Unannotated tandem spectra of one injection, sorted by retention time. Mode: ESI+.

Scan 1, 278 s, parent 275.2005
133.101 999
119.086 922
275.200 849
105.070 795
147.117 746
91.055 502
159.117 410
81.070 395
95.086 378
145.101 351
67.055 339
93.070 330
107.086 322
173.132 307
69.070 297
161.132 288
131.086 254
121.101 240
191.143 227
55.055 194
79.055 189
135.080 170
157.101 155
109.101 144
257.190 143
109.065 136
117.070 132
135.117 130
149.096 128
83.086 124
137.096 120
143.085 116
123.080 113
175.111 70
199.148 67
171.117 62

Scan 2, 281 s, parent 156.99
115.964 999
125.003 902
106.992 832
74.938 323
97.008 300
133.975 171
78.997 158
92.948 106
126.956 34
64.088 33
110.071 31
72.938 27
142.078 26
53.940 25
113.964 22
130.008 22
114.966 21

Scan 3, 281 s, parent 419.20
266.042 999
267.045 260
281.065 115
264.063 66
419.201 62
282.069 33

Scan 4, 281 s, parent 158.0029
125.003 999
106.992 952
97.008 300
115.964 210
78.997 191
128.951 155
55.935 125
117.960 118
74.938 82
135.945 76
146.961 46
76.933 41
102.092 38
133.975 35
90.948 27
92.948 25
107.950 24
158.003 22
153.956 21
130.008 20

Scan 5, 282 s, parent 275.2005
133.101 999
275.200 810
105.070 767
147.117 723
119.086 682
145.101 385
81.070 377
91.055 370
93.070 365
107.086 336
173.132 325
159.117 315
95.086 297
121.101 295
55.055 266
131.085 248
69.070 235
67.055 230
149.096 206
79.055 197
161.132 186
83.086 158
157.101 151
117.070 149
109.101 149
135.117 125
163.112 120
135.081 117
199.148 114
257.190 110
171.117 101
83.050 99
175.112 98
71.050 95
201.129 92
239.179 59

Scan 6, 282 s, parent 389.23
389.228 999
89.060 54
210.868 43
188.087 42
90.953 40
74.961 37

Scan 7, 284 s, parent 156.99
115.964 999
125.003 766
106.992 740
74.938 318
97.008 247
133.975 176
78.998 141
92.948 100
126.956 26
110.072 24
114.965 20
116.973 20

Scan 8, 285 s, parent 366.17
366.170 999
310.107 368
336.123 276
338.174 56
324.123 46
311.111 42
351.147 37
308.091 34
282.113 33
337.127 27
298.107 24
322.107 20
323.115 18
296.092 17
268.061 15
268.097 12
308.126 11
280.062 11
282.078 10
324.158 7

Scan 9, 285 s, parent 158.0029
125.003 999
106.992 987
97.008 303
115.964 252
78.997 200
128.951 148
117.960 145
55.935 125
74.938 105
135.945 70
76.933 45
102.092 43
133.975 42
146.961 36
92.949 29
153.956 25
107.951 24
135.970 24
90.948 23
130.008 23
72.938 21

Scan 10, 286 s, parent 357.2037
357.203 999
243.135 299
64.004 155
64.008 39
115.965 15
111.080 15
261.146 15
81.070 14
98.097 12

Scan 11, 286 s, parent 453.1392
275.091 999
265.106 317
205.086 204
119.034 163
250.083 148
249.076 147
276.093 90
247.096 82
263.091 71
273.076 66
261.075 60
333.096 52
335.113 39
129.019 36
87.008 24
266.110 23
143.034 20

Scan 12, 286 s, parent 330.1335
330.133 999
300.086 524
315.110 458
316.113 48
301.089 47

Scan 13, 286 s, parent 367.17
367.173 999
310.107 868
336.123 634
311.110 350
337.126 243
312.122 210
338.174 124
324.122 111
308.091 87
282.112 86
351.146 69
298.106 63
322.107 54
323.114 52
339.177 51
296.091 49
256.060 45
268.060 43
268.096 41
309.096 35
282.076 34
325.127 34
300.123 32
352.150 31
280.060 31
283.115 27
308.129 27
296.127 26
295.083 26
297.096 25
338.132 24
240.065 21
292.095 20
256.096 20
278.080 18
299.111 18

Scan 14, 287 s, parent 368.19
312.122 999
311.111 316
337.126 231
300.123 167
256.060 163
313.126 92
338.129 87
310.107 67
270.076 64
339.177 57
64.083 54
325.126 47
283.116 36
309.095 34
336.123 32
324.120 23
352.150 23
257.064 21
299.112 20

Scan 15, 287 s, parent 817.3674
336.084 999
351.107 243
337.087 102
420.180 44

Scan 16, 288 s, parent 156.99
115.964 999
125.003 701
106.992 645
74.938 297
97.008 220
133.975 177
78.998 123
92.948 96
126.955 24
116.973 22
113.964 21

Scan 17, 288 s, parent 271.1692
213.127 999
195.117 969
171.117 739
109.065 678
135.081 526
211.148 485
107.086 426
145.101 327
271.168 312
143.086 295
183.116 289
93.070 285
169.101 281
95.086 257
81.070 247
149.096 238
185.132 230
105.070 223
119.086 214
131.085 212
71.050 212
196.123 201
253.159 198
159.080 197
155.085 194
104.071 181
159.117 179
113.964 175
210.139 174
180.093 171
229.159 164
209.132 159
147.080 156
157.101 96
133.101 89
57.070 86

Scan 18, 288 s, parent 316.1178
286.071 999
301.094 399
316.118 349
287.074 80
268.060 58
60.045 55
300.087 54
283.083 40
302.097 36

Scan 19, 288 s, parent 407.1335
329.102 999
315.086 377
287.091 246
297.076 196
273.075 108
143.034 101
223.060 94
311.091 89
301.107 82
291.085 79
277.106 73
330.104 70
235.059 63
245.080 62
259.096 56
314.078 32
269.081 30
205.086 30
319.117 27
155.071 27
212.118 26
347.113 25
231.065 25
207.066 25
303.120 22
247.097 22
305.101 21

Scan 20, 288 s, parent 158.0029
125.003 999
106.992 923
97.008 300
115.964 244
78.998 179
128.951 142
117.960 127
55.935 114
74.938 95
135.945 69
146.961 45
76.934 40
133.975 38
102.092 34
90.948 29
92.949 25
153.956 22
158.003 22
130.008 22
107.951 21
135.970 21

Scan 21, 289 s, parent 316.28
286.071 999
301.094 401
287.074 109
268.060 60
302.098 49
60.045 43
283.084 34

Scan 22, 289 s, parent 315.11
286.071 999
301.094 421
300.086 125
268.060 59
283.084 38
60.045 25

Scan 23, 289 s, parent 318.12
287.074 999
302.098 376
288.076 245
286.071 130
303.100 94
318.123 85
60.045 63
269.064 58
284.087 39
301.094 21

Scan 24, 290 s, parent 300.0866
300.087 999
228.065 412
285.063 279
257.068 157
286.070 153
242.045 90
239.058 89
229.072 88
244.060 75
240.065 57
256.060 56
272.091 43
270.039 41
254.044 36
268.060 25
95.086 25
258.073 22
212.070 21
95.050 17
157.101 16
67.055 15
226.049 11
107.086 10
271.046 10
241.071 10
145.101 10
109.065 9

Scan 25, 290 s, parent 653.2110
338.100 999
308.053 821
323.077 583
324.080 60
338.062 50
339.101 42
546.351 32
70.997 29
137.857 29
124.057 29
135.133 24

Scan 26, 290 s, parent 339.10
308.053 999
309.056 329
323.076 165
324.079 57

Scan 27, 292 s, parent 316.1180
286.071 999
301.094 378
316.118 327
287.073 82
60.045 58
268.060 58
64.003 52
300.087 40
283.084 39
302.099 31

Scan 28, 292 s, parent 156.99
115.964 999
125.003 677
106.992 619
74.938 295
97.008 229
133.975 156
78.998 123
92.949 96
72.938 21
126.956 20
110.072 20

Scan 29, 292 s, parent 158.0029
125.003 999
106.992 984
97.008 322
115.964 294
78.998 195
117.960 143
128.951 130
55.935 113
74.938 105
135.945 64
76.934 49
133.975 44
102.092 38
146.961 37
92.948 29
135.970 28
90.948 25
158.003 22
153.956 21
130.008 21
63.003 20

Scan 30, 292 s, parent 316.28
286.071 999
301.094 420
287.074 116
60.045 67
268.060 66
302.097 53
283.083 31

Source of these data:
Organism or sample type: Euphorbiaceae
Instrument: Q-Exactive Plus
Preparation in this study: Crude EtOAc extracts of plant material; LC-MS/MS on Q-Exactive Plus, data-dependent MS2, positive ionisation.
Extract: ethyl acetate
Method: Q-Exactive Plus, ddMS2, positive mode
Setting: New Caledonia
Material: plant crude extract
Dataset: New Caledonian Euphorbiaceae part2
MassIVE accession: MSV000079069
